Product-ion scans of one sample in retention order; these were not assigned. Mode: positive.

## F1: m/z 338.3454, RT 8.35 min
                MZ relative abundance
           338.344                999
           303.303                204
           114.090                141
           198.188                107
            81.072                101
           111.115                 95
           279.268                 95
           241.940                 92
           307.176                 92
            86.060                 89
           321.303                 89
           111.073                 83
           163.149                 81
           319.294                 78
            83.085                 75
           308.891                 75
           317.834                 72
            97.103                 69
           295.283                 69
           304.898                 66
           121.102                 63
           153.137                 58

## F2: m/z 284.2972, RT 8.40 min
                MZ relative abundance
           284.294                999
           282.281                 93
           259.896                 85
           179.149                 64
           228.861                 62
            97.102                 60
           260.899                 60
            84.082                 58
           181.009                 56
           265.257                 52
           165.166                 48
           220.878                 48
           149.134                 41
           215.909                 39
           236.851                 37
           249.913                 37

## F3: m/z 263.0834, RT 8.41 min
                MZ relative abundance
           263.081                999
           235.087                238
           219.090                113
           123.123                100
           132.043                 97
           143.009                 82
           207.089                 76
           220.092                 64
           180.083                 61
           233.075                 52

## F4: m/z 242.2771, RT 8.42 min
                MZ relative abundance
            85.102                999
           123.121                301
           214.998                225
            99.042                188
           221.892                188
           200.109                165
           200.956                165

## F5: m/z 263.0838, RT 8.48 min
                MZ relative abundance
           263.081                999
           219.094                132
           235.083                 86
           116.049                 66
           221.082                 58
            80.947                 47
           155.069                 45
           217.078                 41

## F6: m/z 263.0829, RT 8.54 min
                MZ relative abundance
           263.082                999
           234.079                 82
           129.068                 72
           147.064                 62
           219.098                 54
           236.091                 54
           190.023                 48
           192.069                 48
           235.080                 48
           190.065                 44
           217.077                 42
           189.058                 38
           206.082                 38
           261.122                 38

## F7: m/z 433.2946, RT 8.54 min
                MZ relative abundance
           198.991                999
           228.997                978
           213.009                874
           216.997                874
           232.994                874
           301.092                666
           210.992                583
           267.090                583
           239.999                541
           415.209                541
           197.011                520
           198.009                520
           212.985                520
           230.018                520
           431.350                520
           135.083                500
           431.256                479
           414.279                416
           232.116                396
           240.915                396
           358.839                333
           376.224                333

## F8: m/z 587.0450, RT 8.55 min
                MZ relative abundance
           587.046                999
           558.015                970
           233.173                424
           287.951                417
           227.943                403
           206.142                395
           101.058                374
           421.229                331
           559.020                323
           583.864                309
           246.921                280
            87.041                273
           245.906                244
           267.939                244
           413.982                244
           459.869                244
           285.951                230
           373.969                230
           287.256                223
            99.083                208
           185.113                208
           351.953                201

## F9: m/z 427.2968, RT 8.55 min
                MZ relative abundance
           272.078                999
           425.480                999
           258.967                918
           175.141                756
           299.125                648
           413.731                648
           233.176                621
           403.782                621
            81.072                594
           191.177                594
           425.273                594
           311.296                540
           424.978                513
           369.829                486
           142.125                432

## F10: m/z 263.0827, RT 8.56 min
                MZ relative abundance
           263.080                999
           235.082                141
           206.089                121
           220.097                111
           234.074                108
           172.111                102
           236.069                 82
            81.070                 79
           169.881                 79
           219.089                 75
           132.046                 72
           208.075                 72
           216.062                 72
           236.113                 72
           261.132                 72
           217.074                 52

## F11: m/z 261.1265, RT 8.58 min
                MZ relative abundance
           219.094                999
           207.085                483
           218.076                467
           188.128                419
           234.080                371
           215.130                274

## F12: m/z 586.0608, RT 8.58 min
                MZ relative abundance
           558.016                999
           289.948                287
           559.033                273
           329.957                199
           413.980                194
            87.043                171
           269.932                171
           310.997                167
           394.961                153
           569.401                153
           117.092                130
           118.088                125
           268.992                125
           558.424                120
           171.105                116
           565.376                116
           250.872                111
           393.975                111
           570.454                111
           304.245                106
           331.946                102
           438.843                102

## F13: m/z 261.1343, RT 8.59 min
                MZ relative abundance
           250.013                999
           242.008                754
           217.076                660
           244.904                546
           219.092                490
           123.083                434
           234.079                415
           221.153                396
           162.897                302

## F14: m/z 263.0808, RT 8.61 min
                MZ relative abundance
           263.082                999
           219.089                112
           244.177                 80
           193.081                 76
           208.077                 69
           235.077                 60
           234.083                 58
           219.132                 56
           189.005                 52
           190.062                 52
           206.087                 50
           261.132                 50
           180.082                 47
           237.112                 43
           256.894                 41
           218.082                 37

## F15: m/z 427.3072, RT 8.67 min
                MZ relative abundance
           427.302                999
           366.167                 96
           425.083                 93
           279.115                 80
           191.001                 77
           324.819                 70
           142.120                 61
           253.075                 58
           324.337                 58

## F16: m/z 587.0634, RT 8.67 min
                MZ relative abundance
           558.016                999
           455.984                288
           212.913                243
           189.091                198
           309.949                167
           587.058                161
           476.000                127
           226.916                111
           245.939                111
           413.974                 95
           411.983                 92
           189.127                 90
           263.171                 90
           103.075                 87
           331.950                 87
           391.981                 85
           332.950                 79
           373.964                 79
           228.948                 71
           359.195                 71
           146.985                 69
           206.961                 69

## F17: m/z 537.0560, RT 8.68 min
                MZ relative abundance
           282.280                999
           299.309                298
            87.042                295
           327.206                218
           117.093                145
           283.282                112
           371.090                104
           373.090                104
           268.978                 87
           204.158                 82
           140.094                 79
           299.045                 79
           492.215                 79
           332.163                 76
           372.108                 76
           482.740                 76
           534.385                 76
           175.134                 74
           479.040                 74
           151.101                 71
           224.043                 71
           233.170                 71

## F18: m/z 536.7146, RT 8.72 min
                MZ relative abundance
           282.280                999
           355.070                210
           283.273                176
            91.055                165
           117.094                138
           175.133                138
            87.047                134
           186.122                124
           167.053                121
           175.156                117
           223.064                110
           477.269                107
           284.280                100
           198.119                 96
           264.268                 96
           191.126                 86
           273.184                 86
           426.293                 86
           177.145                 83
           284.989                 83
           363.170                 83
           411.201                 83

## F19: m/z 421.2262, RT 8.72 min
                MZ relative abundance
           146.982                999
           227.193                705
           167.036                685
           221.060                685
           304.680                685
           321.148                685
           127.146                627
           164.989                587
           322.146                587
           203.035                568
           332.043                548
           191.094                509
           222.057                509
           321.118                489
           378.761                489
           377.325                470
           419.187                450
           162.901                431
           140.960                411
           292.810                411
           140.067                392
           189.118                392

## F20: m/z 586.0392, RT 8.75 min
                MZ relative abundance
           558.020                999
           290.016                220
           246.921                183
           182.970                179
           393.964                153
           473.952                145
           173.156                142
           421.226                134
           475.998                130
           521.363                130
           233.191                123
           125.133                119
           131.088                119
           287.952                119
           210.923                116
           227.964                112
           273.023                112
           274.932                104
           336.933                104
           583.873                104
           584.383                104
           269.937                101

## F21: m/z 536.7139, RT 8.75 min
                MZ relative abundance
           282.279                999
           299.314                236
           283.284                188
            87.043                163
           300.308                135
           281.297                126
           175.134                118
           240.833                118
           301.316                118
           310.308                107
           223.062                104
           282.818                104
            79.935                101
           286.012                101
           209.012                 98
           285.032                 95
           299.252                 95
           371.103                 95
           273.173                 93
           245.164                 84
           452.398                 81
           215.144                 79

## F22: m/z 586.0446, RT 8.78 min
                MZ relative abundance
           586.047                999
           558.014                636
           476.000                243
           329.950                173
           559.021                152
           455.989                123
           415.979                120
           331.951                114
           245.943                111
           286.930                108
           243.943                103
           131.088                100
           358.130                100
           413.975                100
           184.967                 97
           258.163                 97
           288.933                 97
           571.445                 97
           532.396                 94
           285.960                 91
           419.077                 88
           351.960                 85

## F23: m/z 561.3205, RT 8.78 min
                MZ relative abundance
           559.375                999
           561.322                424
           310.312                269
           282.278                225
           559.530                126
           514.680                111
           559.444                107
           109.065                101
           175.131                101
           516.324                101
           292.222                 98
           327.341                 98
           447.989                 95
           221.054                 89
           233.171                 85
           559.289                 82
            87.041                 79
           185.153                 76
           280.861                 76
           445.249                 73
           206.868                 70
           321.143                 70

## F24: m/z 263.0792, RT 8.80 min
                MZ relative abundance
           263.081                999
           234.076                107
           235.086                 98
           205.075                 71
           236.075                 66
           158.907                 53
           208.073                 50
           120.046                 42
           219.087                 36
           211.886                 35
           181.067                 32
           132.036                 30

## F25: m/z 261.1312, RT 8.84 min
                MZ relative abundance
           261.130                999
           234.079                300
           159.049                197
           234.045                175
           219.095                169
           188.211                164
           235.083                142
           219.124                126
           259.200                126
           259.280                126
           130.026                115
            87.043                109
           234.106                109
           248.106                109
           220.076                104
           251.913                 98

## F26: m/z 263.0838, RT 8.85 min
                MZ relative abundance
           263.080                999
           235.087                129
           219.091                 80
           234.080                 79
           206.094                 57
           209.101                 55
           165.095                 54
           236.093                 45
           208.096                 42
           144.044                 40
           117.027                 39
           208.081                 37
           179.071                 32
           219.071                 32
           248.908                 30

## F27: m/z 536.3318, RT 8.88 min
                MZ relative abundance
           282.280                999
           299.306                269
           309.109                221
           283.285                144
           533.309                139
           534.342                139
           475.293                133
           477.290                130
           421.232                125
           253.044                120
           137.113                117
           365.166                104
           252.050                 93
           100.064                 85
           226.051                 85
           281.298                 83
           356.068                 80
           262.904                 77
           271.044                 77
           299.056                 75
           128.148                 69
           205.031                 69

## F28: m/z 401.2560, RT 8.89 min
                MZ relative abundance
           299.161                999
           399.251                609
           199.073                480
           101.095                206
           300.168                133
            83.085                 75
           200.078                 64
           399.309                 46
           201.082                 43
           143.009                 34
            98.984                 30
           299.117                 30
           115.075                 28
           353.229                 28
           376.995                 27
           125.001                 26
            95.087                 25
           199.030                 21
           243.064                 21
           149.054                 20
           190.080                 19
           102.099                 18

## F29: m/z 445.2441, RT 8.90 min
                MZ relative abundance
           445.241                999
           443.332                470
           299.173                153
           399.249                140
           167.037                134
           399.482                113
           359.026                107
           426.983                 86
           427.311                 86
           328.124                 83
           107.964                 81
           115.076                 78
           443.286                 75
           101.095                 72
           300.136                 70
           403.029                 70
           164.068                 51
           207.179                 51
           396.406                 48
           289.267                 46
           265.215                 43
           395.873                 43

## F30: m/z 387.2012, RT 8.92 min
                MZ relative abundance
           387.198                999
           385.291                160
           341.195                 92
           283.147                 64
           111.119                 58
           123.115                 56
           343.045                 56
           359.908                 53
           384.928                 53
           168.074                 51
           325.129                 51
           215.126                 46
           325.168                 43

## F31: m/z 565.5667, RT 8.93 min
                MZ relative abundance
           282.278                999
           565.561                799
           310.314                762
           299.309                223
           311.313                201
           283.286                134
           309.330                134
           562.339                129
           166.126                123
           327.338                121
           300.308                106
           281.308                 97
           328.344                 97
           157.105                 96
           233.179                 86
           284.291                 84
           161.102                 67
           256.223                 67
           175.114                 65
           516.335                 64
            81.029                 59
           281.274                 59

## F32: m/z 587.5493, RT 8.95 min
                MZ relative abundance
           558.014                999
           586.047                926
           587.542                831
           421.236                214
           206.141                205
           475.996                202
            87.044                150
           175.135                140
           284.807                137
           585.425                131
           476.997                122
           250.977                116
           396.750                116
           287.945                113
           391.974                113
           495.995                113
           321.142                107
           233.176                101
           267.959                101
            82.941                 98
           351.961                 98
           246.921                 95

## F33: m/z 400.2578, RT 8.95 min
                MZ relative abundance
           299.161                999
           199.074                704
           400.257                281
           101.096                229
           300.166                154
           143.010                114
           200.074                 68
           125.000                 54
           243.097                 53
            83.087                 45
            89.059                 34
            98.985                 34
           301.175                 33
           299.117                 32
           245.183                 28
           264.819                 26
           377.016                 24
           243.216                 23
           117.068                 22
           201.074                 21
           255.133                 21
           344.182                 18

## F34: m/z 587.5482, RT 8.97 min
                MZ relative abundance
           587.552                999
           586.042                621
           558.014                485
           421.222                167
           421.255                148
           245.941                128
           585.060                122
           176.038                116
            87.056                105
           259.131                 99
           422.210                 99
           422.245                 97
           494.003                 94
           247.206                 91
           411.987                 91
           559.028                 91
            87.046                 88
           475.163                 88
           125.992                 85
           124.087                 82
           228.125                 82
           291.942                 82

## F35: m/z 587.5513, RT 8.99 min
                MZ relative abundance
           587.552                999
           558.017                493
           586.046                466
           585.433                141
           455.992                139
           413.984                116
           475.990                 93
           181.091                 86
           393.973                 84
           435.829                 80
           268.925                 76
           113.097                 74
           254.925                 74
           391.991                 74
           223.099                 72
           416.252                 72
           175.034                 67
           267.946                 65
           487.265                 65
           229.947                 63
           292.820                 63
           385.192                 61

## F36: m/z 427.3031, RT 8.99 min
                MZ relative abundance
           427.305                999
           123.119                 95
           253.086                 95
           382.354                 92
           425.275                 92
           163.150                 81
           409.103                 68
           132.986                 62
           219.000                 62
           379.137                 49
           425.352                 49
           425.145                 46

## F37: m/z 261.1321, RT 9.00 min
                MZ relative abundance
           261.130                999
           235.087                152
           204.099                 95
           219.096                 95
           121.057                 92
           205.058                 92
           234.039                 92
           218.086                 85
           236.876                 71
            88.986                 67

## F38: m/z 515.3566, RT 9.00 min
                MZ relative abundance
           515.357                999
           512.493                 99
           256.265                 94
           467.338                 91
           257.249                 88
           181.944                 85
           391.298                 74
           169.024                 69
           171.012                 63
           251.257                 63
           283.269                 63
           285.060                 61
           513.515                 61
           365.156                 58
           512.530                 58
           257.035                 55
           496.023                 55
           166.948                 52
           513.411                 52
           372.072                 50
           216.095                 47
           510.065                 44

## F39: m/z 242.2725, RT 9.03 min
                MZ relative abundance
            85.103                999
           128.155                261
           211.901                252
           236.879                226
            99.119                156
           137.133                139

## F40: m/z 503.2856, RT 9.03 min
                MZ relative abundance
           503.281                999
           501.363                190
           501.396                143
           457.275                 90
           457.311                 77
           149.193                 61
            80.946                 59
           313.918                 53
           372.219                 47
           339.141                 43
           411.280                 41
           203.031                 39
           443.383                 37
           162.908                 35
           501.294                 35
           249.197                 33

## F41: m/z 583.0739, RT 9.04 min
                MZ relative abundance
           558.019                999
           117.092                239
           581.284                199
           282.276                180
           233.177                171
           476.015                168
           280.263                149
           329.909                133
           215.156                130
           324.287                127
           325.218                121
           224.922                118
           516.349                115
           243.940                112
           273.192                109
           331.235                109
           331.953                109
           230.924                105
           196.112                102
           241.107                 99
           581.400                 96
           262.938                 93

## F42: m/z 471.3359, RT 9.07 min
                MZ relative abundance
           471.330                999
           363.180                105
            80.943                 93
           171.010                 71
           408.353                 71
           162.910                 68
           469.342                 68
           311.261                 62
           331.077                 62
           354.180                 59
           307.018                 57
           417.226                 57
           469.310                 57
           331.271                 54
           423.002                 54
           297.023                 45

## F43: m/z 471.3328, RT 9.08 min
                MZ relative abundance
           471.328                999
           311.184                 96
           140.961                 76
           190.905                 73
           302.987                 73
           402.203                 65
           287.071                 62
           291.219                 62
           212.162                 56
           240.884                 56
           280.841                 45
           437.276                 45

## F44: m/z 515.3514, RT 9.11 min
                MZ relative abundance
           515.350                999
           512.504                146
           472.076                 97
           190.900                 94
           278.216                 87
           469.339                 87
           124.086                 83
           176.990                 83
           451.979                 83
           285.012                 80
           349.202                 80
           512.397                 80
           153.100                 76
           191.899                 76
           348.126                 76
           513.533                 76
           283.269                 73
           399.269                 73
           513.355                 73
           509.280                 69
           249.118                 66
           256.266                 62

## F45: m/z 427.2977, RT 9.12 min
                MZ relative abundance
           427.303                999
           289.237                 97
           290.107                 88
           381.310                 88
           197.086                 79
           319.315                 79
           151.143                 76
           425.207                 76
           240.233                 73
           385.233                 70
           205.121                 64
           425.153                 61
           408.335                 54

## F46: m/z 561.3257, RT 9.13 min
                MZ relative abundance
           310.311                999
           282.280                865
           559.378                221
           281.293                141
           309.325                132
           299.305                108
           327.332                 62
           283.281                 57
           311.321                 51
           190.898                 33
           559.508                 33
           192.906                 32
            87.043                 28
            81.983                 24
           117.097                 22
           109.089                 21
           175.130                 21
            95.129                 20
           239.183                 19
           242.286                 19
           541.365                 19
           295.005                 18

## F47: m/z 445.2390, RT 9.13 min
                MZ relative abundance
           445.236                999
           399.253                580
           443.335                518
           400.236                133
           402.244                 99
            98.974                 75
           101.063                 75
           224.021                 65
           341.171                 65
           359.023                 60
           383.166                 44
           343.024                 42

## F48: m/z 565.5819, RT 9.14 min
                MZ relative abundance
           282.280                999
           310.311                834
           299.307                216
           311.313                209
           283.283                162
           327.337                161
           309.325                103
           281.295                102
           300.309                 43
           328.344                 37
           312.315                 20
           563.387                 18
           115.074                 15
           233.177                 14
           117.095                 12
           301.187                 12
           289.165                 11
           309.289                 10

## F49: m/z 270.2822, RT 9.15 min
                MZ relative abundance
           270.279                999
           229.978                 95
           190.001                 67
           251.192                 67
           190.900                 64

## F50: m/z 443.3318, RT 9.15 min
                MZ relative abundance
           443.333                999
           399.251                412
           421.130                204
           400.260                152
           353.228                126
           307.297                114
           341.198                107
           294.001                104
           204.127                 84
           225.037                 84
           167.050                 78
           380.142                 78
           401.250                 75
           371.242                 71
           327.775                 68
           428.351                 68
           441.277                 68
           179.026                 65
           174.132                 58
           121.061                 55

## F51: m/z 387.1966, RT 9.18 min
                MZ relative abundance
           387.198                999
           385.251                250
           339.349                 84
           341.192                 64
           181.088                 56
            90.976                 51
           361.854                 46
           135.119                 44
           164.012                 41
           175.144                 41
           270.957                 41
           342.186                 41
           339.064                 39
           385.291                 38
           383.283                 36
           211.059                 35
           195.077                 33
           159.082                 28

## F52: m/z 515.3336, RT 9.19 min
                MZ relative abundance
           469.309                999
           467.891                682
           422.779                523
           513.238                491
           498.238                476
           425.099                460
           178.121                412
           170.925                396
           191.903                381
           286.828                365
           400.255                365
           512.502                365
           211.097                333
           290.831                333
           383.016                333
           513.305                333
           190.904                317
           256.259                301
           513.480                301
           426.716                285
           273.142                270
           495.325                254

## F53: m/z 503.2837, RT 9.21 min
                MZ relative abundance
           503.282                999
           501.366                237
           457.273                225
           217.105                 77
           292.202                 65
           163.158                 56
           180.878                 54
           333.162                 54
           291.226                 52
           203.000                 50
           446.286                 50
           500.395                 50
           219.215                 47
           372.234                 47
           458.279                 47
           103.037                 45
           355.116                 45
           480.823                 45
           501.472                 45
           190.903                 43
           178.087                 41
           222.101                 36

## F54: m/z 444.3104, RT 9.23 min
                MZ relative abundance
           399.252                999
           441.342                260
           442.309                231
           248.852                202
           427.296                185
           355.211                144
           359.035                144
           101.096                139
           107.966                139
           181.952                127
           300.164                127
           200.079                121
           391.734                115
           400.243                115
           430.125                104
           382.167                 98

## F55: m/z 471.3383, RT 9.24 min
                MZ relative abundance
           283.177                999
           284.816                795
           351.282                759
            97.106                721
           468.274                629
           329.202                611
           123.117                592
           203.130                555
           227.205                555
           244.167                518
           271.114                518
            93.070                500
           345.221                500
           422.343                481
           425.331                444
           186.065                425
           119.032                407
           177.127                407
           333.130                407
           391.342                388
           419.244                388
           453.380                388

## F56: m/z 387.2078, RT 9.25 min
                MZ relative abundance
           385.254                999
           385.286                653
            80.948                413
           225.038                406
           339.344                383
           107.975                323
           341.201                278
           385.144                270
            96.015                233
            84.092                210
           158.014                210
           184.891                195
           217.068                195
           336.770                195
           218.999                180
           233.186                180
           267.002                180
           207.034                173
           339.219                173
           293.127                158
           214.011                150
           271.112                150

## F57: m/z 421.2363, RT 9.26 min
                MZ relative abundance
           421.234                999
           321.144                126
           146.982                 53
           195.128                 27
           419.282                 27
            82.946                 17
            85.102                 16
           221.057                 14
           419.153                 12
           405.379                 11
           127.106                 10
           403.326                 10
            87.041                 10
           175.148                 10
           250.971                 10
           418.945                 10
           147.986                  9
           251.117                  9
           164.991                  9
           223.123                  9
           239.152                  9
           368.867                  9

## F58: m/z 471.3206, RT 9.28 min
                MZ relative abundance
           469.424                999
            80.947                882
           469.365                842
           399.289                647
           133.076                588
           358.159                588
           469.322                568
           329.281                529
           242.115                509
           323.822                372
           218.870                353
           360.128                313

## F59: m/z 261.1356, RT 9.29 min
                MZ relative abundance
           219.091                999
           234.077                894
           235.089                685
           214.180                596
           236.069                522
           252.924                522
           111.033                417
           207.074                402
           206.086                343
           179.108                328
           183.063                298
           217.059                298
           205.075                253

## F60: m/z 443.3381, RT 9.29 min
                MZ relative abundance
           443.335                999
           399.245                793
           400.258                200
           399.285                166
           299.163                163
           113.091                112
           272.967                102
           107.077                 98
           300.163                 95
           341.198                 91
           288.959                 88
           199.078                 85
           106.017                 81
           169.051                 81
           230.144                 81
           278.960                 81
           371.219                 78
           133.087                 75
           394.821                 75
           107.967                 68
           441.321                 64
           101.094                 61

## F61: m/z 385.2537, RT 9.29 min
                MZ relative abundance
           383.277                999
           338.342                914
           385.255                881
           339.343                242
           245.073                229
           116.061                215
           181.107                202
           191.183                176
           201.071                170
           203.117                170
           266.280                163
           219.045                157
           309.237                157
           284.774                150
           332.987                144
           383.347                131
           224.951                124
           283.169                124
           284.165                118
           143.974                111
           228.101                111
           382.843                104

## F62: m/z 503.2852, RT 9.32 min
                MZ relative abundance
           503.282                999
           501.350                386
           171.015                132
           286.804                112
            89.060                105
           188.062                 98
           501.271                 98
           342.200                 95
           476.415                 91
           457.276                 85
           399.231                 81
           213.041                 75
           343.179                 71
           357.700                 68
           500.983                 68
           501.215                 68
           168.075                 61
           419.000                 61
           432.361                 61
           299.067                 58
           276.052                 54

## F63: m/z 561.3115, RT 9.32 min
                MZ relative abundance
           310.311                999
           282.279                781
           559.381                253
           309.328                143
           559.512                114
           281.298                110
           299.309                 97
           327.336                 73
           242.283                 32
           239.730                 29
           301.201                 26
           515.337                 24
           181.090                 23
           224.205                 22
           282.190                 22
           392.118                 22
           507.899                 21
           541.406                 21
            93.068                 20
           328.347                 20
           487.282                 20
           221.078                 20

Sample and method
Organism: Homo sapiens
MS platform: maXis
Study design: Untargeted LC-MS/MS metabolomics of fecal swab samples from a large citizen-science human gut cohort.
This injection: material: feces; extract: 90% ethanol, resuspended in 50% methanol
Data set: AmericanGut3K dataset
Repository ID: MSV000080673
